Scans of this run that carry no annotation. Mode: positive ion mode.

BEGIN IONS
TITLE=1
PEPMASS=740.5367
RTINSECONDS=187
108.0535 39
135.0473 38
149.0957 39
175.0936 66
179.1286 38
193.1084 38
225.1663 36
246.1377 41
273.0264 38
287.1634 41
299.0421 57
309.1971 36
321.1977 39
344.0860 36
355.7186 38
379.1536 38
382.2220 38
389.0702 38
390.0433 41
415.1849 39
417.2048 41
431.1800 48
446.2837 38
482.1788 41
507.3085 39
517.1357 38
520.6638 41
533.2371 51
607.9096 39
619.1920 39
639.6972 52
691.8961 43
712.9357 43
720.8941 38
723.4384 61
724.4389 100
END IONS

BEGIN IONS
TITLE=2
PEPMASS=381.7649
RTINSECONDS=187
92.0572 41
133.0240 39
161.0619 41
177.1203 37
183.0965 41
184.0150 41
188.1004 41
189.0437 41
194.1209 42
210.1102 39
212.1006 37
217.1101 53
229.0584 68
240.1114 53
254.1443 51
263.1244 41
267.1516 41
268.0916 39
274.1544 42
307.2250 39
314.1320 39
318.0733 44
325.1148 47
336.0640 49
342.0496 42
355.0772 39
363.1833 42
365.2296 53
369.1396 41
370.7441 53
373.2166 100
373.3535 47
373.7120 80
373.7570 42
379.2180 73
379.6570 42
END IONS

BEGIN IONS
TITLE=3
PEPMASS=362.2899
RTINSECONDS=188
95.0850 5
105.0339 11
109.1025 9
121.1009 5
123.1156 6
133.1025 6
135.1156 7
149.1312 5
163.0754 60
164.0789 9
169.1225 5
182.1195 5
189.1678 4
207.0952 4
210.1132 4
214.1441 6
215.1805 14
230.1390 6
233.1904 32
234.1906 8
243.0981 5
251.2000 71
252.2035 13
262.2173 5
269.2099 16
270.2097 6
278.2128 4
280.2261 18
281.2300 5
308.2221 36
309.2245 12
324.2141 8
326.2328 100
327.2337 28
328.2361 10
344.2406 7
END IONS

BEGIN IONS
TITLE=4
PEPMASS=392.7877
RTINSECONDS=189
124.0784 8
133.0863 64
144.0793 12
166.0894 19
177.1108 39
188.1032 10
199.1233 13
207.0962 10
210.1150 12
221.1403 32
222.1374 13
232.1280 13
239.1436 10
243.1539 20
246.1408 8
254.1470 23
261.1640 10
265.1662 16
276.1517 11
298.1642 13
309.1927 10
351.1994 9
359.1805 8
362.2228 12
384.2362 100
384.3004 9
384.7391 38
385.2358 10
385.7316 10
391.2075 11
END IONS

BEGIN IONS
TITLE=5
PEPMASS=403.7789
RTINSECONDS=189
102.0691 5
133.0870 15
152.0770 5
166.0894 12
177.1109 14
207.0551 5
207.0951 5
210.1163 8
232.1285 15
235.0732 5
254.1432 10
261.1293 5
276.1548 10
285.1723 5
298.1682 8
357.2990 5
359.1794 5
362.2219 5
365.1510 5
367.2155 5
384.2317 22
384.7387 11
385.2392 10
385.7466 5
387.1391 5
392.7455 25
393.2488 31
395.1724 5
395.2261 100
395.2791 5
395.7295 37
396.2343 12
401.7712 8
402.2644 6
END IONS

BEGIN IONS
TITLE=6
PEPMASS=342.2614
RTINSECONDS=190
97.0621 4
105.0327 63
106.0377 8
147.1189 5
148.1141 4
153.0901 4
158.1057 4
163.0743 100
164.0769 7
171.1020 4
173.1221 4
175.0410 4
181.0481 7
182.0502 5
191.0747 5
197.0794 5
199.0648 5
207.1752 4
210.1592 5
224.1382 5
231.1695 7
239.0558 4
240.1298 4
240.1760 4
267.1591 6
276.1859 5
287.1229 7
290.0851 7
290.1189 5
324.1020 11
324.2087 4
325.0816 9
325.2366 4
325.9003 4
340.1731 4
340.2156 10
END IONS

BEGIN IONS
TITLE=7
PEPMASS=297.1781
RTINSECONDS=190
103.0523 9
105.0690 17
106.0724 5
107.0495 40
107.0841 7
108.0499 6
109.1005 5
111.1191 5
118.0542 5
123.0785 5
131.0820 5
133.0647 100
134.0689 10
135.0808 8
143.0193 5
155.1026 9
159.1173 8
160.1220 5
167.0690 8
176.0392 5
177.0916 7
185.0959 6
193.1189 5
199.1508 5
217.0513 5
221.1567 7
232.0832 6
239.1725 5
241.1629 7
257.2458 10
259.1666 6
260.0854 7
274.1443 6
277.1638 6
279.1582 9
280.1400 7
END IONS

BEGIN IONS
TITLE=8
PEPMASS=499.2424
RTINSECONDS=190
108.0204 25
139.0425 52
139.1020 34
147.0417 27
151.0417 23
181.0469 95
193.0834 24
225.0433 24
229.0542 29
251.0622 25
260.1624 25
265.0855 24
291.1628 24
299.1442 24
301.1154 29
301.1635 25
307.2910 29
313.1037 31
314.1212 29
322.1960 30
335.1569 27
335.1969 25
337.1005 100
339.1085 28
341.2188 35
366.1697 24
415.1648 27
417.1680 33
436.7378 25
490.6676 25
496.1821 34
496.2988 24
496.6924 63
497.2027 58
497.2755 24
497.6575 24
END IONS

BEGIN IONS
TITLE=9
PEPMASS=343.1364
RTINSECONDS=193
93.0704 4
97.0308 5
103.0531 7
105.0334 26
110.0384 5
121.0630 4
125.0238 7
133.0654 6
133.0997 5
137.0582 7
153.0531 13
163.0756 100
164.0783 12
181.0488 51
182.0552 8
194.9751 4
199.0605 5
215.1822 7
233.1913 13
234.1922 4
238.0948 4
238.1162 4
249.1853 12
251.1976 21
269.2081 6
280.2281 7
308.2179 6
323.0605 5
325.0903 26
326.0985 8
326.2335 26
327.2337 5
327.2659 4
340.2018 4
341.1651 6
341.2133 5
END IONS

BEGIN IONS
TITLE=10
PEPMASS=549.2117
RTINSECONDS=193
105.0349 6
181.0494 6
182.0523 6
186.0806 5
233.0773 7
337.1038 100
338.1109 19
339.1089 5
365.1357 7
END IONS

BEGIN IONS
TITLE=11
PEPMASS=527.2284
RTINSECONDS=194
125.0571 4
140.0478 7
153.0541 18
154.0619 4
181.0499 100
182.0541 13
185.0819 19
199.0606 12
325.0922 11
343.1024 20
END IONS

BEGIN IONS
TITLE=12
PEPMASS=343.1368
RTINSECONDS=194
101.1151 7
105.0331 80
106.0356 9
114.1046 11
119.0827 8
123.0001 7
127.0347 9
132.9690 8
133.0287 8
149.0599 20
151.9962 7
155.0706 8
161.0569 7
163.0760 100
164.0781 32
179.0094 11
181.0490 34
182.1508 11
199.0625 7
211.1000 7
215.1810 7
227.1967 11
230.0706 11
238.0539 16
257.1251 8
260.0999 8
263.0213 9
265.0162 11
267.0575 10
277.2281 7
280.2252 8
283.0272 30
293.1783 13
321.1194 8
325.0908 8
341.2376 7
END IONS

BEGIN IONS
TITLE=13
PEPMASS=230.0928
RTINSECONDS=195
105.0325 61
106.0370 13
106.0765 6
125.0579 8
143.0764 6
149.0594 100
150.0588 15
155.1077 6
160.0315 6
160.9887 5
173.0475 6
175.0278 5
179.0035 11
181.0361 7
186.9501 5
187.0643 6
195.0499 7
199.1109 8
200.0743 5
201.0739 5
201.0936 5
208.0547 6
209.0625 6
211.0103 7
211.0552 5
211.0974 65
211.1315 6
212.1011 9
213.1013 5
215.0273 6
218.0895 5
219.1066 6
228.1355 5
END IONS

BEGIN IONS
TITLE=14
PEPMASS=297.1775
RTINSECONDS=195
103.0535 14
105.0369 15
107.0487 16
109.0986 13
128.0670 13
129.0685 12
131.0486 19
132.0524 13
133.0653 29
153.0695 15
154.0759 11
156.0798 16
160.9861 14
165.0701 16
178.0775 15
181.0656 12
190.0805 20
193.1230 16
199.0732 15
211.0753 60
213.0905 18
218.0701 12
220.0789 16
223.0754 35
223.1648 14
237.0934 49
238.0971 21
247.0794 14
249.0502 15
251.1066 28
257.2436 20
279.1376 100
280.1417 42
282.2052 32
285.0648 16
295.1915 19
END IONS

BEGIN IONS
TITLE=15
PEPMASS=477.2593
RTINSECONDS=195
119.0869 8
149.1001 7
151.0393 13
169.0510 13
178.0790 11
189.0491 7
194.0699 7
195.0772 12
196.0814 13
199.0755 16
207.0751 10
209.0963 8
210.0698 13
211.0750 11
212.0802 11
218.0719 8
219.0815 16
223.0752 25
224.0787 21
225.0904 11
233.0789 11
237.0947 8
251.1107 22
252.1156 7
265.1378 12
267.1555 16
279.1379 69
280.1430 15
297.1479 100
298.1526 22
299.1561 10
313.0924 11
315.1619 7
345.1526 16
363.1575 9
447.2507 11
END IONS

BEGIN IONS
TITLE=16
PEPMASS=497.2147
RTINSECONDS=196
125.0586 7
151.0388 100
152.0406 8
153.0536 11
169.0495 18
185.0817 25
275.0906 7
295.0825 17
313.0914 30
314.0955 5
337.1048 4
END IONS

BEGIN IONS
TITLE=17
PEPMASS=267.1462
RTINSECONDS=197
107.0843 35
111.0772 42
115.0580 37
127.0772 35
145.1049 33
153.1257 33
157.0176 33
157.1223 35
174.1346 40
179.1098 37
181.0495 45
185.1305 65
189.1202 35
191.1131 37
196.1008 45
200.1277 45
206.1662 35
209.1261 37
210.0842 45
210.1216 33
211.0651 33
227.0339 45
229.0552 37
232.1306 37
233.0443 35
247.0891 70
249.1066 33
249.1495 58
251.0528 33
251.1530 33
255.0949 37
260.0598 38
261.1414 33
263.0565 37
265.1375 100
265.2506 58
END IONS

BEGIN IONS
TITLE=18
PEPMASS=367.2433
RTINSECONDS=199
251.1230 15
291.1579 4
293.1291 5
309.1673 9
365.1357 100
365.1920 12
365.2278 6
END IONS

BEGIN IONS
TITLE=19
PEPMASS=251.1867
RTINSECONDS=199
107.0473 28
109.0623 25
109.0997 25
117.0713 28
121.0520 30
124.9703 28
127.1108 25
129.0617 31
133.1019 27
133.9980 27
143.1051 23
145.1026 31
151.0392 25
159.0697 31
161.0946 27
162.0879 25
167.1050 32
172.1170 31
176.0762 27
177.0325 33
179.0806 30
181.0923 27
185.1332 26
201.0457 25
203.0692 25
205.0857 26
206.1177 36
217.0983 26
222.0950 27
224.0548 25
231.0274 25
233.1515 35
235.1708 44
236.1444 28
249.1097 100
249.1452 46
END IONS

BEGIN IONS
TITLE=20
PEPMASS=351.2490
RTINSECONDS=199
101.0571 50
133.0936 52
134.1039 58
139.1067 62
149.0568 47
159.0722 72
163.0728 58
163.1121 47
165.0910 52
181.1298 52
183.0426 58
183.1072 50
193.0926 47
195.0987 47
203.1089 50
206.9921 58
209.1142 47
220.0995 65
225.0708 50
229.0764 62
251.1757 55
263.1211 47
271.1602 50
274.1411 70
276.1726 67
278.1951 85
282.0684 52
282.2020 47
293.1389 55
297.1471 67
318.1760 100
333.2015 65
334.1732 52
334.2135 50
349.1601 92
349.1989 87
END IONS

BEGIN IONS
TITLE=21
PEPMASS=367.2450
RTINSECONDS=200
251.1245 12
291.1573 6
309.1622 7
365.1360 100
365.1921 7
END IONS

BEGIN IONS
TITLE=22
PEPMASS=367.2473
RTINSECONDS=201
251.1251 8
252.1330 4
309.1658 7
365.1363 100
365.1912 13
END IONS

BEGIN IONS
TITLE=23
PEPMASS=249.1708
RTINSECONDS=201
95.0842 49
105.0328 53
115.0046 47
128.0608 47
145.0674 51
146.0646 49
147.0780 44
149.1322 53
151.1077 47
160.0517 44
161.1023 47
162.0880 58
163.1122 47
168.0548 100
175.0735 60
177.0882 49
179.0062 47
179.0834 44
181.0630 56
189.0930 44
199.0722 60
203.0438 44
208.0720 51
210.0411 44
213.0949 47
215.1401 51
219.0854 44
220.0908 44
228.0485 47
231.0578 67
231.1001 58
233.1580 49
247.0873 37
END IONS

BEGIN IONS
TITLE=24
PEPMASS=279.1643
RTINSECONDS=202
103.0576 20
105.0346 24
107.0498 34
117.0684 28
123.0408 14
128.0621 17
129.0504 17
131.0478 21
132.0510 14
134.0671 21
135.0804 15
139.0763 17
141.0905 19
143.0812 19
149.0253 22
155.0830 14
168.0522 16
173.1000 14
181.0602 21
190.0751 19
197.0599 17
199.0748 20
201.8500 16
203.0580 15
211.0759 100
212.0795 24
219.0861 20
223.0773 15
225.0918 80
226.0938 19
231.1122 15
232.1698 21
237.0888 99
251.1067 22
277.1097 25
277.1451 17
END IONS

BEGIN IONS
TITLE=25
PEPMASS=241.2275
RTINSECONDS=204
95.0831 27
105.0317 55
109.1038 35
111.0458 28
123.1153 68
124.1160 28
133.0905 29
137.0950 33
139.0081 37
140.1450 38
151.1125 32
153.1306 31
159.1147 28
163.0758 74
170.1229 28
175.0830 33
181.1309 32
183.0264 29
183.1394 31
184.1093 31
191.1131 33
202.0844 49
207.1365 31
218.0983 31
219.0608 31
221.1093 31
221.1478 28
222.1482 56
223.1392 44
226.1547 33
231.0507 38
233.1111 37
237.0665 31
239.0649 31
239.1264 100
239.2340 50
END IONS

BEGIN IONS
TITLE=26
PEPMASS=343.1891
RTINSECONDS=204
105.0331 38
106.0365 6
143.1073 4
163.0751 100
164.0772 11
175.1435 4
249.1825 4
267.1916 6
296.2361 5
END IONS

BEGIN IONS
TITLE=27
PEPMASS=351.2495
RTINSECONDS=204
95.0860 27
105.0653 27
120.9404 32
143.1049 27
155.0360 33
170.0762 29
171.0603 27
181.1217 32
188.0608 33
195.1053 27
198.1133 32
239.1417 27
244.0925 32
245.0937 29
254.9551 27
265.2408 27
273.1050 29
273.1806 48
282.2086 27
288.1276 36
290.1120 27
293.1363 38
293.1814 30
303.1749 33
307.1436 93
308.2187 36
312.1685 29
313.1916 32
314.1635 32
317.1270 38
320.0867 33
328.1184 27
332.1209 29
335.1350 32
349.1623 82
349.2000 100
END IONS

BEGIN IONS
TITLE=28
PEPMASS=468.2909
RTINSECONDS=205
101.0631 7
102.0569 8
111.0431 12
112.0496 7
114.0620 7
124.1161 8
128.0698 7
131.0866 7
132.0558 8
136.0472 7
147.0852 8
155.0699 23
163.0588 7
173.0802 32
174.0831 14
199.0974 7
217.1068 84
218.1086 19
224.0698 8
235.1178 23
242.9541 8
271.0556 7
323.1723 19
324.1763 11
325.0933 7
329.1278 8
345.1515 17
371.1248 12
389.1811 14
390.1258 7
411.1598 7
433.2078 100
434.2053 14
449.2371 10
451.2190 11
465.1669 7
END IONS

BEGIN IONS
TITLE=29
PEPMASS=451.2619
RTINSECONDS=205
105.0338 12
111.0464 12
113.0593 13
127.0728 7
130.9796 8
133.0859 9
137.0928 8
155.0711 11
173.0398 7
173.0806 45
216.9666 7
217.1080 100
218.1090 27
219.1083 7
235.1113 12
247.1307 7
249.0346 7
258.1174 7
261.1346 23
263.1373 7
274.0754 9
278.0559 7
314.1461 8
315.0876 8
323.1659 12
327.1456 8
345.1555 16
346.1581 9
349.6513 7
350.1348 7
355.6512 8
375.1959 7
389.1756 9
433.2069 52
434.2101 25
449.2458 11
END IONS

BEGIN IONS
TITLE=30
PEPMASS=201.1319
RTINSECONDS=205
101.0589 54
102.0655 7
109.1019 12
111.0452 100
112.0473 33
115.0540 8
119.0783 7
123.0795 7
129.0546 62
130.0562 11
137.0969 13
137.1300 7
138.1026 8
140.0474 7
140.1028 8
145.0452 6
147.0852 9
151.1077 8
153.0913 7
155.1077 7
165.0926 7
176.9691 7
183.1013 5
185.0170 9
185.1089 6
186.0976 6
197.0766 8
END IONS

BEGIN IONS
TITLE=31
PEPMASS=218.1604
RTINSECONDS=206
95.0839 5
101.0611 4
105.0353 6
111.0424 15
128.9375 5
129.0545 30
131.0547 9
155.0038 5
163.1173 6
173.0828 5
176.1054 6
177.0644 5
182.7792 4
183.1033 4
199.0998 5
201.1124 100
202.1156 11
207.1038 5
END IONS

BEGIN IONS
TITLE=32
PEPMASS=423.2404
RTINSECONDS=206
105.0328 4
121.0603 6
123.0795 4
129.0346 5
131.0526 5
141.0173 5
169.0124 5
176.0763 6
179.1419 5
184.0286 6
199.0605 5
223.0942 100
224.0948 21
225.1127 5
228.1566 4
237.1263 6
245.1469 5
246.1587 6
249.1351 6
255.0633 5
257.1346 6
260.0985 6
261.2059 5
308.1841 5
309.2007 6
321.0886 5
329.0955 5
339.2059 5
367.2437 5
371.2628 5
372.2518 5
385.1780 6
398.1978 5
403.2364 6
421.1811 5
421.2155 14
END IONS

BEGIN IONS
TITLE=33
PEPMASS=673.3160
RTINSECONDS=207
110.0383 4
125.0593 6
129.0739 4
137.0607 4
140.0474 4
151.0363 4
153.0549 5
155.0703 5
171.0637 4
181.0490 100
182.0534 16
199.0610 9
200.0672 5
277.0836 4
313.0902 6
325.0966 8
331.1551 8
343.1028 34
343.1522 7
344.1073 6
357.2202 4
673.3200 5
END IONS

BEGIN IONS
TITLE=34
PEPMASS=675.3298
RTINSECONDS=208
93.0326 4
109.0291 5
109.0612 5
151.0394 100
152.0406 9
163.0758 8
169.0492 15
181.0487 14
277.0709 6
295.0823 4
313.0919 84
314.0953 14
315.1267 5
327.1600 17
335.1824 8
337.1036 27
345.1717 6
363.1855 5
365.1356 43
369.1636 6
387.2252 4
414.2375 4
469.1662 4
477.2408 6
504.2903 4
577.3295 4
END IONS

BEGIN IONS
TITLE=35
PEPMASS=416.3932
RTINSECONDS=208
98.0974 62
102.0930 49
105.0715 100
120.0958 56
149.0204 53
171.0968 51
195.1138 62
203.0692 87
204.0961 58
209.1200 49
213.0165 60
221.1686 53
229.1065 49
234.0867 51
235.0909 53
241.0673 58
279.0514 51
283.0410 49
285.0515 60
300.2173 91
301.1809 51
302.0994 53
357.2238 53
359.2597 49
364.2929 51
380.2452 78
381.2103 53
383.2177 51
385.6580 53
386.1149 56
390.1493 51
397.1035 53
397.1748 51
398.2514 49
400.3054 80
401.1788 69
END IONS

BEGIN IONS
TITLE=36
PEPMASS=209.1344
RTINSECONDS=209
91.0527 7
93.0345 6
93.0671 7
99.0802 6
103.0556 7
105.0336 32
106.0365 6
107.0474 7
109.0644 6
109.1039 6
111.0794 6
120.0283 9
121.0640 6
123.0829 6
123.1157 11
133.0630 7
139.0107 9
139.1185 7
145.0246 13
148.0488 6
149.0588 100
149.0942 6
150.0619 11
153.0905 11
172.0552 6
172.1491 7
179.0678 7
181.0880 7
182.0945 8
190.0730 8
191.1419 8
192.0985 8
193.1280 6
201.0938 8
203.0920 6
207.1009 8
END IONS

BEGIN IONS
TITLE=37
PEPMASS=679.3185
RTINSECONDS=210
95.0881 5
101.0571 4
109.0292 5
110.0706 4
128.0582 5
139.0729 7
141.0693 4
168.1038 5
169.1029 5
177.0877 5
177.1253 5
247.0526 4
265.8340 5
298.1180 4
311.2246 5
333.2127 4
335.1834 8
337.1036 58
337.1872 6
338.1094 13
346.8650 5
353.0987 5
365.1347 100
365.1925 10
366.1367 17
367.1401 8
419.2419 4
421.8391 6
424.7474 4
467.2391 5
505.2642 7
571.8290 4
579.7914 7
594.7513 4
627.2874 5
642.4106 5
END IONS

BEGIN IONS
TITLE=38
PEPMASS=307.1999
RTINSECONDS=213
103.0535 13
107.0486 39
108.0539 15
109.0540 7
110.0738 8
111.0794 8
121.0630 8
130.0733 8
131.0479 100
133.0626 17
135.0785 9
149.1297 8
151.0711 8
151.1102 8
153.0520 8
159.0833 21
161.0947 13
163.0733 17
173.0941 32
179.1100 8
181.0871 8
185.1279 8
187.1110 15
189.1254 17
201.0701 10
213.1253 26
217.1218 9
223.1150 8
231.1091 8
235.1312 8
251.0372 14
257.0389 8
263.2039 8
273.1857 15
305.1727 9
305.2124 8
END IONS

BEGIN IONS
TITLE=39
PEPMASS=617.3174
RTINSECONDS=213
100.9812 32
107.0492 59
113.0155 37
117.0735 38
153.0938 38
163.0556 53
170.1075 33
194.1098 37
214.1177 33
229.1306 33
231.0698 32
239.1235 34
245.1593 32
272.1664 34
281.1039 32
289.0499 32
301.1465 44
303.1648 34
337.1129 44
357.1976 36
372.2019 37
376.9695 37
407.2145 36
408.2503 41
434.2405 34
443.6584 36
465.1237 36
466.1137 45
467.1273 41
499.2134 34
548.2556 33
588.3778 34
613.6881 36
614.2569 100
614.7519 73
615.2488 56
END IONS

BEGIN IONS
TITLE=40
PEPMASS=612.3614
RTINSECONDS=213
107.0497 37
115.0391 24
133.0488 25
141.0591 9
144.0556 11
150.0762 12
152.0378 10
189.1258 10
203.0721 8
207.1152 8
213.1228 10
234.1354 9
259.0834 12
283.1678 100
284.1705 28
295.1040 24
296.1040 10
301.1801 9
307.1694 72
308.1740 20
325.1781 11
337.1003 9
343.1932 10
349.1754 21
361.1808 13
362.1792 8
373.1783 15
379.1896 20
391.1931 8
409.2009 16
416.2024 8
433.2550 8
445.2242 9
463.2292 9
498.7427 8
514.1290 8
END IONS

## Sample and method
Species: Homo sapiens
Acquired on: maXis
Material: skin swab
Project: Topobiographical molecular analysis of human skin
